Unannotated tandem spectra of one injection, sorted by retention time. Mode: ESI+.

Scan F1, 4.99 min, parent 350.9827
mass INTENSITY
350.986 1.000
348.988 0.424
315.193 0.179
307.224 0.154
333.204 0.129
287.192 0.127
289.210 0.101
189.090 0.097
316.186 0.097
167.108 0.095
259.201 0.091
269.179 0.074
257.151 0.073
272.979 0.071
285.188 0.069
335.216 0.069
248.145 0.066
274.974 0.063

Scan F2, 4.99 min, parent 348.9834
mass INTENSITY
348.989 1.000
272.983 0.330
252.995 0.255
233.160 0.192
347.164 0.184
252.003 0.179
256.263 0.153
305.221 0.146
334.254 0.132
333.203 0.128
98.984 0.125
255.075 0.120
177.156 0.116
172.100 0.115
315.190 0.115
314.004 0.112
197.133 0.111
176.989 0.100

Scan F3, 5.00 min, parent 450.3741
mass INTENSITY
450.373 1.000
212.235 0.844
407.328 0.841
219.173 0.632
201.165 0.405
389.318 0.372
189.164 0.324
247.164 0.289
205.160 0.275
163.145 0.262
203.181 0.262
107.094 0.258
109.100 0.253
170.106 0.249
175.149 0.231
441.288 0.220
95.089 0.218
157.124 0.216

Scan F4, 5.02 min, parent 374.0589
mass INTENSITY
244.075 1.000
224.197 0.822
187.039 0.799
327.000 0.729
227.212 0.682
339.154 0.659
165.086 0.636
334.210 0.613
348.870 0.597
329.010 0.574
149.127 0.551
234.112 0.527
354.190 0.496
327.158 0.489
327.112 0.473
333.195 0.465
252.005 0.458
113.096 0.403

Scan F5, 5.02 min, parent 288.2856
mass INTENSITY
288.288 1.000
230.249 0.274
113.060 0.171
228.122 0.168
270.197 0.133
268.294 0.120
199.113 0.109
230.161 0.106
233.189 0.103
137.095 0.102
248.920 0.099
270.285 0.082
139.146 0.055

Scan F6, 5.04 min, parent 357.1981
mass INTENSITY
357.203 1.000
297.053 0.095
295.166 0.069
187.032 0.063
255.198 0.057
268.101 0.054
165.068 0.054
199.017 0.053
275.138 0.053
332.109 0.049
149.025 0.047
286.119 0.046
251.178 0.041
300.885 0.041
193.189 0.040
275.200 0.039
209.142 0.037
253.180 0.035

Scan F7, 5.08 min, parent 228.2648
mass INTENSITY
228.267 1.000
111.118 0.043
96.093 0.028
189.066 0.023
191.008 0.022
204.966 0.015

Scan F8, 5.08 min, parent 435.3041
mass INTENSITY
417.300 1.000
101.059 0.682
228.118 0.595
435.303 0.551
399.293 0.523
381.275 0.373
353.286 0.275
175.146 0.265
418.314 0.249
400.295 0.245
389.186 0.225
185.127 0.168
153.090 0.160
363.267 0.145
257.195 0.134
173.130 0.133
234.198 0.133
316.896 0.133

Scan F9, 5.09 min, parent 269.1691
mass INTENSITY
269.172 1.000
133.098 0.135
123.079 0.124
109.101 0.117
121.101 0.100
187.148 0.100
209.158 0.092
213.118 0.082
207.208 0.075

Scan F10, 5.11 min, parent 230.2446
mass INTENSITY
230.243 1.000
158.945 0.141
212.237 0.132
175.152 0.100

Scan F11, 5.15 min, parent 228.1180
mass INTENSITY
228.117 1.000
128.955 0.182
202.971 0.102
145.954 0.076
186.954 0.074

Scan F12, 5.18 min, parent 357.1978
mass INTENSITY
357.201 1.000
339.195 0.480
274.223 0.194
332.306 0.188
190.970 0.182
205.134 0.175
335.192 0.175
295.204 0.167
306.198 0.167
317.206 0.161
171.119 0.150
209.108 0.146
355.189 0.146
336.219 0.144
349.172 0.144
170.110 0.133
147.078 0.131
355.260 0.131

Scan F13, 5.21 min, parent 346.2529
mass INTENSITY
346.256 1.000
188.127 0.981
344.347 0.951
206.143 0.449
226.213 0.192
171.115 0.177
329.211 0.169
269.197 0.167
188.182 0.163
334.706 0.161
233.151 0.159
330.208 0.151
267.080 0.134
269.281 0.132
331.278 0.130
102.058 0.115
212.209 0.109
301.083 0.095

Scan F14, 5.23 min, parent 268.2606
mass INTENSITY
268.263 1.000
205.070 0.173
216.059 0.156
238.081 0.152
111.120 0.131
119.080 0.119
233.149 0.103
221.184 0.101
231.104 0.096
227.044 0.046

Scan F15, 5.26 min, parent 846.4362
mass INTENSITY
415.211 1.000
807.988 0.724
432.229 0.709
429.124 0.495
283.019 0.404
474.356 0.393
238.125 0.367
249.164 0.356
133.086 0.349
656.971 0.349
577.150 0.342
437.195 0.338
808.969 0.316
325.012 0.309
341.213 0.309
843.492 0.309
416.210 0.302
434.235 0.287

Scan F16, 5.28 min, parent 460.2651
mass INTENSITY
415.213 1.000
413.185 0.672
250.169 0.664
331.158 0.656
256.128 0.648
173.129 0.616
120.087 0.608
457.342 0.608
379.082 0.600
397.204 0.600
165.998 0.584
119.085 0.576
151.092 0.560
347.162 0.544
314.299 0.528
287.165 0.520
103.102 0.504
353.239 0.472

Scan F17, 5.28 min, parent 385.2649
mass INTENSITY
185.094 1.000
273.170 0.548
203.106 0.544
106.087 0.430
354.157 0.430
316.287 0.408
367.240 0.338
161.092 0.324
232.038 0.324
329.223 0.324
369.247 0.320
148.052 0.316
320.204 0.312
211.143 0.307
328.875 0.285
164.916 0.276
239.148 0.268
327.194 0.268

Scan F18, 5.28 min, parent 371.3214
mass INTENSITY
268.263 1.000
335.230 0.230
167.106 0.218
269.264 0.178
224.934 0.175
268.297 0.161
369.203 0.157
249.114 0.141
319.161 0.141
310.187 0.137
113.960 0.124
295.219 0.118
360.010 0.118
336.210 0.111
282.056 0.109
369.258 0.108
117.059 0.106
371.317 0.103

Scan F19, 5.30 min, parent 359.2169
mass INTENSITY
359.214 1.000
357.222 0.318
357.201 0.279
163.109 0.198
277.122 0.181
277.148 0.179
241.139 0.163
193.098 0.153
253.249 0.145
321.267 0.141
208.857 0.132
289.192 0.130
255.953 0.118
321.876 0.112
277.898 0.110
286.233 0.100
339.207 0.037

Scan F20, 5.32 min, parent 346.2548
mass INTENSITY
188.125 1.000
346.257 0.585
206.135 0.533
303.238 0.476
189.128 0.427
283.183 0.333
183.070 0.279
329.005 0.264
344.278 0.260
76.074 0.258
258.190 0.233
125.095 0.218
239.194 0.206
113.096 0.188
285.171 0.179
304.233 0.167
123.115 0.164
265.216 0.161

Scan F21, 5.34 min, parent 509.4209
mass INTENSITY
266.206 1.000
358.294 0.543
314.265 0.398
315.277 0.292
490.378 0.240
491.377 0.233
446.340 0.223
464.351 0.186
402.316 0.185
270.242 0.166
271.243 0.148
359.297 0.119
326.219 0.088
176.074 0.072
219.099 0.071
362.195 0.068
492.385 0.068
467.391 0.064

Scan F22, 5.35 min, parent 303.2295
mass INTENSITY
303.226 1.000
255.201 0.903
257.228 0.496
239.177 0.492
219.138 0.427
123.117 0.403
132.089 0.371
208.826 0.371
215.182 0.339
111.079 0.335
202.165 0.319
150.131 0.294
268.057 0.294
197.134 0.286
285.186 0.286
149.136 0.278
201.173 0.278
205.125 0.278

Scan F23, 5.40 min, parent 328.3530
mass INTENSITY
328.355 1.000
326.339 0.174
219.213 0.018
111.119 0.017
99.115 0.016
85.062 0.015
250.995 0.013
224.115 0.013
311.155 0.012
109.100 0.012
306.005 0.011
187.081 0.011
277.205 0.011
209.100 0.011
318.059 0.011
237.208 0.010
176.225 0.009
283.159 0.009

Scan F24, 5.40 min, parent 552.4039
mass INTENSITY
226.220 1.000
402.310 0.757
358.297 0.609
447.351 0.538
446.360 0.504
552.406 0.487
550.631 0.393
283.186 0.372
519.414 0.333
133.088 0.306
89.058 0.300
215.011 0.300
403.312 0.300
242.110 0.291
403.370 0.288
405.787 0.276
101.095 0.273
332.216 0.273

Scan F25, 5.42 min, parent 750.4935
mass INTENSITY
750.491 1.000
133.084 0.184
548.269 0.141
248.077 0.136
365.221 0.123
97.100 0.118
89.059 0.117
237.083 0.116
748.577 0.116
447.356 0.098
587.776 0.098
319.241 0.096
149.020 0.095
281.973 0.094
586.358 0.094
157.066 0.090
258.117 0.088
499.261 0.088

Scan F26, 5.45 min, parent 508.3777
mass INTENSITY
226.217 1.000
508.381 0.557
464.351 0.269
464.380 0.191
228.116 0.175
169.083 0.140
285.165 0.138
307.170 0.135
239.052 0.129
133.084 0.125
333.144 0.125
87.047 0.123
228.223 0.123
205.143 0.122
261.177 0.119
466.154 0.117
409.196 0.115
237.076 0.113

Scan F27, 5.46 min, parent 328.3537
mass INTENSITY
328.355 1.000
326.339 0.138
226.213 0.056
267.275 0.020
227.214 0.012
82.069 0.011
299.267 0.009
147.076 0.009
205.078 0.009
217.180 0.009
311.317 0.009
206.107 0.008
81.074 0.008
326.273 0.007
268.266 0.007
174.989 0.007
161.131 0.006
225.272 0.006

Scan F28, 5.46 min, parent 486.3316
mass INTENSITY
486.338 1.000
411.316 0.817
223.140 0.545
201.195 0.399
133.087 0.396
303.233 0.392
451.115 0.381
232.132 0.351
484.333 0.347
217.104 0.343
162.076 0.340
216.134 0.336
137.058 0.328
245.156 0.325
289.198 0.325
457.423 0.325
187.174 0.310
419.286 0.310

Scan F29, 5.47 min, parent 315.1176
mass INTENSITY
149.060 1.000
297.181 0.260
243.209 0.203
213.130 0.187
119.084 0.140
150.059 0.140
297.238 0.137
295.160 0.135
215.143 0.132
107.086 0.130
85.101 0.127
230.870 0.117
253.193 0.111
271.204 0.111
299.195 0.099
228.106 0.096
133.095 0.094
171.114 0.094

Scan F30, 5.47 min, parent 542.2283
mass INTENSITY
337.097 1.000
213.171 0.363
338.019 0.350
523.373 0.350
228.124 0.344
153.090 0.334
494.339 0.325
177.113 0.322
239.804 0.322
302.890 0.296
507.494 0.296
439.263 0.293
498.502 0.293
540.394 0.290
149.024 0.277
388.182 0.274
338.121 0.271
485.314 0.271

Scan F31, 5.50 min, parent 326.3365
mass INTENSITY
326.339 1.000
226.213 0.103
299.270 0.059
231.239 0.042
98.981 0.037
236.205 0.031
281.187 0.026
113.095 0.025
128.069 0.024
284.301 0.023
174.989 0.022
237.157 0.020
240.231 0.019
267.270 0.018
220.162 0.015
324.797 0.008

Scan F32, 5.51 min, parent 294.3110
mass INTENSITY
123.079 1.000
165.106 0.629
109.100 0.595
198.213 0.517
240.971 0.465
278.243 0.457
262.761 0.371
292.293 0.155

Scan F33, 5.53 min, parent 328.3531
mass INTENSITY
328.356 1.000
326.337 0.178
174.991 0.025
295.222 0.019
163.040 0.018
299.209 0.018
187.976 0.015
310.305 0.013
264.200 0.013
175.108 0.012
217.210 0.012
253.026 0.011
109.100 0.011
149.093 0.011
277.156 0.011
179.045 0.010
179.147 0.010
289.150 0.009

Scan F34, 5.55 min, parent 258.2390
mass INTENSITY
258.242 1.000
76.073 0.173
95.085 0.067
171.140 0.048
177.949 0.042
186.072 0.041
183.179 0.038
241.216 0.036
123.119 0.035
213.051 0.033
241.153 0.026
178.168 0.008

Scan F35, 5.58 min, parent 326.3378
mass INTENSITY
326.341 1.000
300.181 0.014
106.084 0.012
174.987 0.010
324.097 0.010
309.292 0.010
267.269 0.009
247.238 0.008
295.317 0.008
283.284 0.008
308.297 0.007
226.218 0.007
308.824 0.006

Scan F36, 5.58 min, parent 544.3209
mass INTENSITY
228.122 1.000
500.361 0.103
321.184 0.094
247.046 0.081
258.282 0.072
339.193 0.070
542.396 0.067
177.121 0.066
347.159 0.065
158.913 0.063
229.120 0.058
541.825 0.054
87.089 0.052
244.243 0.052
181.089 0.050
503.765 0.050
538.946 0.050
270.148 0.048

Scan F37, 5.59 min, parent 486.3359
mass INTENSITY
486.339 1.000
228.122 0.170
484.384 0.138
361.282 0.081
467.368 0.077
381.275 0.072
185.010 0.068
133.087 0.057
229.191 0.057
235.202 0.057
484.671 0.057
275.174 0.056
125.127 0.053
284.187 0.053
484.343 0.051
432.382 0.050
341.257 0.049
439.328 0.049

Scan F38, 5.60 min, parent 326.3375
mass INTENSITY
326.340 1.000
324.328 0.016
308.298 0.015
102.092 0.014
221.234 0.014
123.112 0.013
296.140 0.012
268.274 0.011
202.122 0.011
193.105 0.011
253.145 0.009
249.260 0.009
271.208 0.008
99.994 0.005

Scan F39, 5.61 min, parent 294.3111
mass INTENSITY
294.315 1.000
183.102 0.199
213.885 0.194
231.211 0.109

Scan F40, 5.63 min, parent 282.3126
mass INTENSITY
282.313 1.000
155.144 0.125
263.229 0.092
280.308 0.059
280.103 0.057
226.816 0.049

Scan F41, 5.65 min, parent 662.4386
mass INTENSITY
662.442 1.000
161.074 0.039
490.822 0.038
210.117 0.037
304.300 0.035
337.213 0.034
399.189 0.033
191.097 0.031
458.129 0.031
495.298 0.031
633.306 0.030
134.079 0.030
387.251 0.030
621.019 0.029
617.347 0.028
618.263 0.028
358.086 0.027
143.098 0.026

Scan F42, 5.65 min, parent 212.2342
mass INTENSITY
212.236 1.000
172.130 0.085
189.994 0.054
172.976 0.042

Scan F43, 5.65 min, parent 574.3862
mass INTENSITY
574.391 1.000
572.437 0.127
192.128 0.070
215.174 0.070
133.082 0.068
304.172 0.068
391.231 0.068
255.252 0.067
193.044 0.066
453.310 0.066
490.166 0.064
498.337 0.063
555.395 0.062
480.293 0.060
255.273 0.059
541.850 0.058
226.067 0.057
399.172 0.055

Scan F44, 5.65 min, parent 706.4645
mass INTENSITY
706.469 1.000
87.045 0.162
583.065 0.135
377.188 0.128
304.296 0.127
629.273 0.117
594.992 0.113
534.533 0.109
369.198 0.105
523.201 0.101
263.217 0.100
503.306 0.100
594.822 0.100
233.939 0.097
478.114 0.096
702.953 0.095
269.152 0.093
361.169 0.093

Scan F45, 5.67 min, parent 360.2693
mass INTENSITY
188.125 1.000
360.270 0.625
206.138 0.149
170.126 0.072
124.074 0.062
197.181 0.051
189.131 0.050
230.209 0.050
202.148 0.047
337.115 0.042
207.137 0.041
280.250 0.034
305.298 0.034
358.370 0.033
205.974 0.026
244.094 0.025
167.062 0.024
210.877 0.024

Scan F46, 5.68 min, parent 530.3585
mass INTENSITY
530.366 1.000
228.117 0.254
528.409 0.147
511.391 0.114
133.081 0.108
260.062 0.108
507.333 0.100
409.306 0.097
327.202 0.085
89.058 0.083
447.238 0.081
211.147 0.079
513.394 0.068
87.079 0.066
511.324 0.066
243.121 0.066
318.681 0.065
277.174 0.064

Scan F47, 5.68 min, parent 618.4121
mass INTENSITY
618.414 1.000
303.231 0.282
305.148 0.120
616.454 0.105
516.385 0.104
193.047 0.090
187.109 0.089
413.990 0.088
283.252 0.084
212.235 0.082
189.118 0.074
323.011 0.074
315.196 0.073
492.790 0.073
223.036 0.072
455.970 0.072
335.226 0.070
393.958 0.069

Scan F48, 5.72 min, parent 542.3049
mass INTENSITY
228.119 1.000
337.099 0.226
146.093 0.148
393.261 0.139
525.516 0.131
341.209 0.124
229.132 0.120
500.369 0.120
460.328 0.119
489.488 0.119
507.302 0.114
103.073 0.112
115.963 0.111
399.231 0.111
155.146 0.108
215.167 0.108
537.336 0.108
337.171 0.104

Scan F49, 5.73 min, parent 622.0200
mass INTENSITY
622.028 1.000
539.999 0.102
393.967 0.092
351.963 0.071
301.137 0.064
558.016 0.061
568.285 0.061
329.197 0.054
229.918 0.050
284.219 0.048
290.925 0.045
248.927 0.044
457.973 0.044
591.349 0.044
177.108 0.043
194.115 0.043
175.143 0.040
333.205 0.038

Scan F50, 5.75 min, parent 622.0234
mass INTENSITY
622.028 1.000
251.148 0.081
228.118 0.073
350.966 0.069
620.422 0.068
160.113 0.067
305.156 0.064
337.222 0.059
555.287 0.052
289.943 0.051
581.443 0.051
280.147 0.050
391.967 0.048
306.196 0.048
303.135 0.047
89.058 0.047
540.016 0.047
351.954 0.045

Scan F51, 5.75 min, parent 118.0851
mass INTENSITY
118.088 1.000
90.901 0.134

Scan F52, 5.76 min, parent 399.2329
mass INTENSITY
319.283 1.000
151.094 0.613
397.316 0.234
363.188 0.212
85.101 0.133
173.132 0.132
108.097 0.116
163.153 0.108
317.225 0.108
340.187 0.099
318.205 0.097
271.203 0.095
379.309 0.094
89.074 0.093
82.026 0.090
379.266 0.090
285.191 0.089
341.195 0.088

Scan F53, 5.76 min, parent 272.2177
mass INTENSITY
90.055 1.000
253.218 0.283
206.134 0.207
95.085 0.199
111.077 0.192
193.967 0.184
183.140 0.144
253.159 0.136
166.088 0.099

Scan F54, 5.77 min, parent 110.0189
mass INTENSITY
98.511 1.000
110.023 0.726
90.010 0.303
99.011 0.031

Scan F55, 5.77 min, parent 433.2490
mass INTENSITY
228.118 1.000
229.129 0.151
271.194 0.143
358.721 0.122
282.270 0.116
282.133 0.114
145.102 0.113
393.223 0.108
299.071 0.091
286.303 0.090
233.146 0.089
323.003 0.089
281.136 0.087
373.183 0.086
127.113 0.085
431.324 0.085
295.120 0.083
389.165 0.082

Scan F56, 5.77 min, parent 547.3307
mass INTENSITY
228.119 1.000
545.352 0.203
89.059 0.120
229.130 0.098
118.094 0.086
342.205 0.082
340.196 0.076
141.084 0.072
268.078 0.072
467.234 0.070
527.012 0.070
133.088 0.067
425.033 0.067
341.218 0.065
219.213 0.065
526.502 0.064
357.149 0.062
226.105 0.061

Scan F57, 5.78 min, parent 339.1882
mass INTENSITY
339.192 1.000
259.204 0.116
281.174 0.111
259.228 0.101
295.201 0.098
184.008 0.083
301.215 0.076
323.272 0.073
202.905 0.072
274.210 0.071
265.210 0.070
320.224 0.056
163.911 0.055
303.178 0.053
293.202 0.039
177.051 0.037
228.120 0.031

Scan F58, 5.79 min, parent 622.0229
mass INTENSITY
622.028 1.000
620.400 0.108
256.175 0.062
317.216 0.057
477.995 0.056
540.001 0.055
393.965 0.046
118.093 0.045
151.071 0.045
194.054 0.045
363.157 0.045
274.932 0.044
412.903 0.044
206.136 0.044
133.097 0.042
170.089 0.042
560.287 0.042
360.043 0.038

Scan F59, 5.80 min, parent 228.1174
mass INTENSITY
228.120 1.000
225.066 0.109
193.156 0.107
148.124 0.101
191.187 0.099
186.975 0.096
204.975 0.089
192.180 0.075
188.923 0.062
176.148 0.061
141.957 0.031

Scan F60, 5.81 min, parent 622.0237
mass INTENSITY
622.030 1.000
619.402 0.112
455.985 0.105
620.400 0.103
247.927 0.100
540.000 0.090
619.312 0.088
229.915 0.056
289.947 0.053
443.208 0.053
143.085 0.051
372.165 0.049
103.036 0.048
608.412 0.046
359.188 0.045
560.236 0.045
526.728 0.044
249.939 0.044

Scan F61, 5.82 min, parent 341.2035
mass INTENSITY
341.209 1.000
323.194 0.134
339.188 0.081
262.266 0.057
281.277 0.046
245.092 0.043
257.165 0.042
339.286 0.042
297.173 0.040
283.254 0.034
251.222 0.030
265.025 0.030
277.211 0.027
324.253 0.025
278.859 0.020
289.121 0.016
335.906 0.015
226.207 0.014

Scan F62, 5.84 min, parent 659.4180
mass INTENSITY
341.206 1.000
342.210 0.291
659.420 0.091
343.214 0.087
383.240 0.075
382.234 0.067
657.422 0.065
199.126 0.051
321.238 0.051
437.254 0.051
101.096 0.044
380.223 0.043
642.459 0.042
154.102 0.041
135.100 0.040
129.092 0.039
270.247 0.038
329.175 0.037

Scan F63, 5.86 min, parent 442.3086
mass INTENSITY
442.313 1.000
363.308 0.177
440.354 0.038
169.192 0.031
113.130 0.028
399.208 0.028
379.280 0.027
97.099 0.026
364.309 0.023
291.210 0.023
423.342 0.023
195.121 0.022
319.238 0.021
231.160 0.020
399.036 0.019
381.164 0.019
203.175 0.019
423.011 0.019

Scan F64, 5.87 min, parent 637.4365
mass INTENSITY
635.427 1.000
319.226 0.375
341.209 0.199
446.701 0.148
319.193 0.127
523.264 0.123
89.064 0.120
188.105 0.112
557.479 0.112
176.138 0.108
183.180 0.104
194.137 0.104
559.389 0.101
438.227 0.091
317.245 0.090
595.023 0.090
337.247 0.089
289.115 0.087

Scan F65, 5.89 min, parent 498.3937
mass INTENSITY
498.394 1.000
481.375 0.945
419.218 0.484
482.376 0.418
417.239 0.335
235.150 0.320
409.306 0.260
204.188 0.241
191.124 0.232
228.117 0.232
409.221 0.221
195.137 0.219
424.345 0.217
496.316 0.217
443.208 0.214
437.224 0.193
280.048 0.190
160.992 0.188

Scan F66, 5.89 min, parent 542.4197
mass INTENSITY
542.425 1.000
228.117 0.364
461.261 0.315
540.407 0.270
177.110 0.268
437.232 0.239
525.422 0.232
250.187 0.211
341.209 0.190
540.323 0.174
155.096 0.169
501.319 0.169
204.006 0.162
539.317 0.159
144.147 0.155
450.220 0.143
193.825 0.141
393.221 0.138

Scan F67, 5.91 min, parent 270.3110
mass INTENSITY
270.315 1.000
246.131 0.082
242.274 0.080
223.215 0.071
257.226 0.059
268.261 0.049
201.158 0.033
228.011 0.032
238.112 0.029
236.000 0.024
234.018 0.011

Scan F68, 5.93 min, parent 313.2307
mass INTENSITY
313.233 1.000
283.167 0.112
311.171 0.083
298.297 0.062
221.099 0.052
296.283 0.048
187.117 0.047
183.075 0.044
275.200 0.044
265.152 0.042
195.117 0.042
123.114 0.039
175.154 0.038
180.092 0.038
141.055 0.035
225.034 0.035
250.131 0.034
223.107 0.033

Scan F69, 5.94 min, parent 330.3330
mass INTENSITY
330.333 1.000
328.350 0.136
307.213 0.113
283.159 0.104
119.083 0.092
312.165 0.091
312.325 0.091
286.307 0.074
311.157 0.070
320.121 0.065
293.289 0.061
224.116 0.050
328.158 0.047
238.258 0.041
289.182 0.041
317.216 0.033
205.101 0.021

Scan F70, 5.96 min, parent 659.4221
mass INTENSITY
341.207 1.000
338.266 0.302
342.212 0.244
382.235 0.097
339.268 0.091
561.404 0.071
659.422 0.049
343.211 0.035
562.393 0.034
339.191 0.031
383.238 0.031
340.272 0.028
643.471 0.021
644.459 0.021
133.084 0.020
543.393 0.016
611.463 0.016
240.231 0.014

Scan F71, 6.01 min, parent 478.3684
mass INTENSITY
240.230 1.000
478.371 0.609
241.234 0.207
434.348 0.092
450.377 0.039
212.235 0.035
242.237 0.022
435.345 0.019
451.377 0.015
328.281 0.011

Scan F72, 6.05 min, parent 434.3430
mass INTENSITY
240.230 1.000
434.343 0.693
355.279 0.404
241.231 0.156
228.118 0.103
406.358 0.071
212.239 0.059
356.280 0.055
390.319 0.055
125.002 0.038
297.146 0.033
113.139 0.030
255.155 0.025
229.122 0.024
419.228 0.021
243.066 0.020
349.157 0.020
177.107 0.020

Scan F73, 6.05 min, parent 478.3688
mass INTENSITY
240.230 1.000
478.372 0.582
399.307 0.359
434.343 0.213
241.236 0.186
400.316 0.143
450.373 0.135
355.276 0.093
254.245 0.087
90.065 0.081
335.356 0.068
221.161 0.061
290.115 0.060
343.199 0.058
167.031 0.057
133.083 0.054
221.133 0.052
379.201 0.052

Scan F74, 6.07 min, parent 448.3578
mass INTENSITY
254.246 1.000
448.363 0.208
255.249 0.178
212.236 0.035
256.253 0.030
404.332 0.030
406.351 0.021
240.230 0.010
407.178 0.010

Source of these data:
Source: Homo sapiens
Instrument: maXis
Preparation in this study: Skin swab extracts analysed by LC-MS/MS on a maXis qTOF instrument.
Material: skin swab extract
Study: skin swabs
